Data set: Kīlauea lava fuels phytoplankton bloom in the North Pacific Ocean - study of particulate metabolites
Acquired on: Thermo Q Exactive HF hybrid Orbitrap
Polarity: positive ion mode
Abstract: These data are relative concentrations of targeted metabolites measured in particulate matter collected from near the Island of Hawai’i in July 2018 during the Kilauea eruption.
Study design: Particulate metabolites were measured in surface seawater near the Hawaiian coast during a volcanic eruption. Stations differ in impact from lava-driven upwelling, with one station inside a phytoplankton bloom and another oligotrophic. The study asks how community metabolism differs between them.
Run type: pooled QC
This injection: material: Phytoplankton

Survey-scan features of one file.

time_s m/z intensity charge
93 141.983 1.0e5 -
93 286.128 1.1e5 -
93 223.108 1.5e5 -
93 151.061 5.6e4 -
94 196.083 4.6e5 1
94 120.081 6.0e4 -
94 113.017 4.3e4 -
94 171.099 4.4e5 1
94 280.129 7.8e4 -
94 149.117 4.9e4 -
95 160.023 6.6e4 -
95 172.996 4.7e4 -
95 141.983 1.0e5 -
96 189.959 1.8e5 -
96 90.507 3.7e4 -
96 185.117 4.4e4 -
96 168.010 4.1e4 -
96 200.991 7.2e4 -
96 222.621 5.0e4 -
97 167.107 8.9e4 -
97 163.042 1.2e5 -
97 172.996 4.4e4 -
97 176.972 6.0e5 -
97 152.071 3.9e4 -
97 276.913 3.7e4 -
98 328.233 4.2e5 1
98 231.170 1.9e5 -
98 141.984 8.2e4 -
98 321.131 5.3e4 -
98 111.522 5.3e4 -
98 194.067 7.6e5 1
98 94.546 2.4e5 -
98 200.991 6.0e4 -
98 110.522 1.9e5 -
98 127.967 3.7e4 -
99 125.071 3.7e4 -
99 114.498 3.6e4 -
100 172.996 4.3e4 -
100 297.897 3.8e4 -
100 237.123 1.5e5 -
100 294.145 1.0e5 -
100 360.223 7.6e4 -
100 342.212 4.6e4 -
100 297.155 7.2e4 -
100 235.671 5.1e4 -
100 213.284 4.1e4 -
101 314.181 1.6e5 -
101 319.136 1.3e5 -
101 213.110 6.4e4 -
101 265.149 5.6e4 -
101 94.547 1.9e5 -
102 139.988 2.9e5 -
102 110.522 1.7e5 -
102 267.134 6.5e4 -
102 184.986 1.7e5 -
102 302.196 1.4e5 -
102 116.972 8.4e4 -
102 103.032 3.9e4 -
102 183.989 6.5e4 -
103 195.110 1.3e5 -
103 128.071 6.2e4 -
103 197.122 4.7e4 -
103 172.996 4.7e4 -
103 113.017 4.6e4 -
103 196.116 8.8e4 -
103 174.076 3.6e4 -
104 186.956 4.9e5 -
104 200.991 6.3e4 -
104 315.119 4.0e4 -
104 141.984 9.4e4 -
104 133.975 7.5e4 -
104 245.136 6.0e4 -
104 97.515 7.4e4 -
105 429.271 4.9e4 -
105 177.055 1.4e5 -
105 134.064 1.1e5 -
105 217.954 4.8e4 -
105 328.160 4.3e4 -
106 281.150 8.0e4 -
106 160.023 6.3e4 -
106 167.070 3.9e4 -
106 114.074 5.2e5 -
106 110.522 2.0e5 -
106 99.014 7.9e4 -
106 215.125 5.8e5 1
106 193.144 8.5e4 -
106 230.140 3.7e4 -
107 94.547 2.0e5 -
107 270.134 1.4e5 -
107 173.959 3.8e4 -
107 275.889 1.3e5 -
107 160.023 7.1e4 -
107 222.621 5.8e4 -
107 159.962 5.1e4 -
107 149.956 4.5e4 -
107 293.999 4.4e4 -
107 180.575 6.3e4 -
107 165.046 3.9e4 -
108 295.129 1.6e5 -
108 161.096 3.7e4 -
108 172.996 4.8e4 -
109 183.988 6.9e4 -
109 228.123 5.0e4 -
109 213.283 4.8e4 -
109 214.900 4.5e4 -
109 216.096 1.6e5 -
110 114.964 6.4e4 -
110 214.064 5.0e4 -
110 214.115 4.6e4 -
110 284.149 6.1e4 -
110 148.112 4.9e4 -
110 140.068 6.7e4 -
110 111.092 3.7e4 -
110 111.117 3.5e4 -
111 244.902 3.7e4 -
111 131.974 8.7e5 -
111 99.014 8.5e4 -
111 167.069 3.5e4 -
111 180.575 5.5e4 -
111 126.956 4.2e4 -
112 222.621 5.7e4 -
112 176.954 3.7e4 -
113 385.110 5.7e5 1
113 407.092 1.8e5 -
113 117.960 1.0e5 -
113 111.522 5.4e4 -
113 94.546 1.9e5 -
113 197.081 4.8e4 -
113 259.100 1.4e5 -
113 171.102 6.3e4 -
113 176.927 3.6e4 -
114 108.518 5.3e4 -
114 172.996 4.6e4 -
114 216.095 1.4e5 -
115 111.969 1.6e5 -
116 94.546 1.5e5 -
116 111.522 5.4e4 -
116 172.996 4.9e4 -
116 192.093 1.0e5 -
116 209.119 1.0e5 -
116 99.014 8.3e4 -
116 159.092 6.4e4 -
116 147.066 5.6e4 -
117 146.060 9.5e4 -
117 227.079 9.1e4 -
117 183.989 7.3e4 -
117 144.081 6.2e4 -
117 230.098 5.9e4 -
117 140.534 4.0e4 -
117 132.081 3.9e4 -
117 210.058 3.7e5 -
117 103.032 3.8e4 -
117 289.050 3.6e4 -
117 227.175 5.0e4 -
117 130.065 5.0e4 -
118 141.983 9.0e4 -
118 208.575 4.2e4 -
119 154.967 4.2e4 -
119 98.014 4.1e4 -
120 94.546 1.9e5 -
120 223.097 1.0e5 -
120 222.621 5.4e4 -
121 246.170 6.3e4 -
121 193.013 3.7e4 -
121 216.096 1.3e5 -
121 213.283 4.6e4 -
121 214.900 4.3e4 -
122 111.522 4.9e4 -
123 141.983 8.1e4 -
123 167.034 5.9e4 -
123 150.085 3.7e4 -
124 180.575 4.0e4 -
124 246.007 3.6e4 -
124 94.546 2.0e5 -
124 169.086 6.2e4 -
125 361.679 4.9e4 -
125 111.522 4.9e4 -
126 349.183 5.8e5 1
126 327.201 5.7e5 1
126 141.983 8.1e4 -
126 172.996 4.8e4 -
126 365.157 4.0e4 -
126 167.070 3.9e4 -
126 372.259 2.6e5 1
127 180.574 4.0e4 -
127 161.970 3.8e4 -
127 115.076 6.5e4 -
127 222.622 5.0e4 -
127 314.092 1.7e5 1
127 253.191 1.4e5 -
127 224.077 3.8e4 -
127 167.070 3.8e4 -
128 298.097 2.6e5 1
128 111.522 5.1e4 -
128 183.063 4.1e4 -
128 100.510 1.1e5 -
128 240.054 3.7e4 -
129 136.076 6.7e4 -
129 166.991 4.8e4 -
129 245.186 4.0e4 -
130 111.522 5.0e4 -
130 404.249 4.7e4 -
130 180.575 4.2e4 -
130 358.207 1.9e5 1
131 141.984 8.4e4 -
131 214.900 4.9e4 -
131 97.008 4.7e4 -
131 363.163 4.2e4 -
131 200.991 6.9e4 -
131 151.979 3.7e4 -
131 94.546 1.5e5 -
131 213.284 5.0e4 -
132 227.175 3.2e5 1
132 216.095 1.4e5 -
132 99.513 2.6e5 -
132 180.575 5.4e4 -
132 181.988 5.0e4 -
132 293.999 3.6e4 -
132 141.983 8.1e4 -
132 214.110 7.6e4 -
132 111.522 6.3e4 -
133 248.051 6.9e4 -
133 172.996 3.6e4 -
134 284.149 2.4e5 1
134 111.522 4.0e4 -
134 158.118 8.9e4 -
134 99.014 7.7e4 -
134 265.155 5.8e4 -
135 156.991 2.4e5 -
135 115.964 2.4e5 -
135 146.961 1.4e5 -
135 125.964 6.5e4 -
136 95.086 1.4e5 -
136 111.522 4.1e4 -
136 141.984 1.0e5 -
137 99.014 7.8e4 -
137 372.186 4.7e4 -
137 214.064 4.1e4 -
138 94.546 1.5e5 -
138 111.522 4.6e4 -
138 180.574 4.5e4 -
138 128.107 8.2e4 -
138 174.112 1.0e5 -
138 219.170 4.2e4 -
139 156.102 8.6e4 -
139 196.095 4.7e4 -
139 172.996 4.2e4 -
140 155.070 6.7e4 -
140 141.983 7.6e4 -
140 111.522 6.3e4 -
141 245.186 1.8e5 -
141 171.101 4.7e4 -
141 174.070 6.8e4 -
141 222.623 6.0e4 -
141 160.987 3.7e4 -
141 149.956 3.7e4 -
141 101.097 3.6e4 -
141 147.642 9.7e4 -
141 148.572 9.6e4 -
141 222.621 8.0e4 -
142 133.086 8.0e4 -
142 117.955 4.2e4 -
142 163.117 4.0e4 -
142 171.043 3.5e4 -
142 134.093 3.1e5 -
142 118.073 9.6e4 -
142 148.572 7.9e4 -
142 245.159 7.0e4 -
142 180.574 5.7e4 -
142 119.072 5.1e4 -
142 132.078 3.8e4 -
142 102.013 1.6e5 -
142 121.095 1.3e5 -
142 141.984 1.1e5 -
142 146.092 1.1e5 -
142 181.127 8.1e4 -
142 117.067 5.3e4 -
143 164.126 7.4e5 -
143 226.053 1.8e5 -
143 132.004 1.1e5 -
143 139.982 7.5e4 -
143 169.998 7.1e4 -
143 378.215 5.4e4 -
143 245.095 3.8e4 -
143 146.093 2.4e5 -
143 180.990 8.2e4 -
143 141.054 4.1e4 -
143 197.097 9.8e4 -
143 171.101 4.0e4 -
144 151.091 1.2e5 -
144 110.522 2.0e5 -
144 160.133 1.3e5 -
144 142.123 7.2e4 -
145 197.117 3.6e4 -
145 204.967 8.0e4 -
145 99.014 6.6e4 -
146 295.165 4.9e4 -
146 155.975 4.8e4 -
146 172.977 8.0e4 -
146 171.101 4.4e4 -
147 200.972 1.7e5 -
147 94.546 1.6e5 -
147 126.972 1.4e5 -
147 112.967 7.6e4 -
147 186.981 7.1e4 -
148 190.072 6.1e4 -
148 265.155 8.7e4 -
148 124.041 3.9e5 -
149 303.884 2.0e5 -
149 108.058 8.1e4 -
149 180.575 3.6e4 -
150 217.107 4.8e4 -
150 94.547 1.3e5 -
150 172.996 4.1e4 -
150 331.916 3.6e4 -
150 99.014 6.7e4 -
150 111.522 5.0e4 -
151 214.064 5.3e4 -
151 141.984 8.5e4 -
151 214.115 4.5e4 -
152 159.006 4.0e4 -
152 195.102 4.0e4 -
153 180.575 4.2e4 -
153 172.996 3.9e4 -
153 200.991 5.5e4 -
153 213.283 5.1e4 -
153 214.900 4.9e4 -
154 99.014 8.9e4 -
154 228.069 3.7e5 -
154 124.041 3.5e5 -
154 141.983 9.1e4 -
155 111.522 4.4e4 -
155 171.102 4.5e4 -
155 245.186 1.8e5 -
156 200.991 6.4e4 -
156 258.042 4.2e4 -
156 230.106 4.5e4 -
157 99.014 8.0e4 -
157 191.031 4.0e4 -
157 295.165 6.7e4 -
157 256.044 4.6e4 -
158 111.522 5.2e4 -
158 124.041 3.5e5 -
158 141.984 7.6e4 -
158 180.575 4.5e4 -
159 94.546 1.3e5 -
159 213.283 4.1e4 -
159 206.067 4.0e4 -
160 124.041 3.2e5 -
160 111.522 4.6e4 -
160 223.063 4.2e4 -
161 141.984 7.4e4 -
161 180.574 3.7e4 -
163 111.522 4.7e4 -
164 141.984 7.7e4 -
164 214.064 4.3e4 -
164 172.996 3.9e4 -
165 214.900 4.3e4 -
165 180.575 4.1e4 -
165 116.002 3.9e5 -
167 100.033 4.4e4 -
167 99.014 8.2e4 -
167 371.228 2.4e5 1
167 393.210 1.9e5 1
168 416.286 1.3e5 1
168 291.106 4.2e4 -
168 141.984 8.2e4 -
168 111.522 4.3e4 -
169 99.014 6.9e4 -
170 148.018 3.8e5 -
171 99.014 5.8e4 -
171 295.165 4.5e4 -
172 231.116 6.3e5 1
172 259.148 4.1e5 -
172 339.069 2.5e5 -
172 215.087 1.4e5 -
172 354.033 9.1e4 -
172 180.574 6.9e4 -
172 222.623 5.6e4 -
172 159.011 5.4e4 -
172 176.554 4.5e5 -
172 219.047 3.9e5 -
172 184.540 5.7e4 -
172 171.101 3.9e4 -
172 199.997 3.9e4 -
172 228.232 3.8e4 -
173 215.089 2.6e5 -
173 255.011 9.6e4 -
173 298.042 4.9e4 -
173 172.996 4.0e4 -
173 124.041 2.9e5 -
173 316.053 6.4e4 -
173 111.522 5.2e4 -
173 229.072 4.6e4 -
173 165.046 3.6e4 -
174 189.060 4.9e4 -
174 160.023 1.0e5 -
174 169.122 8.6e4 -
174 213.284 7.2e4 -
174 214.900 6.9e4 -
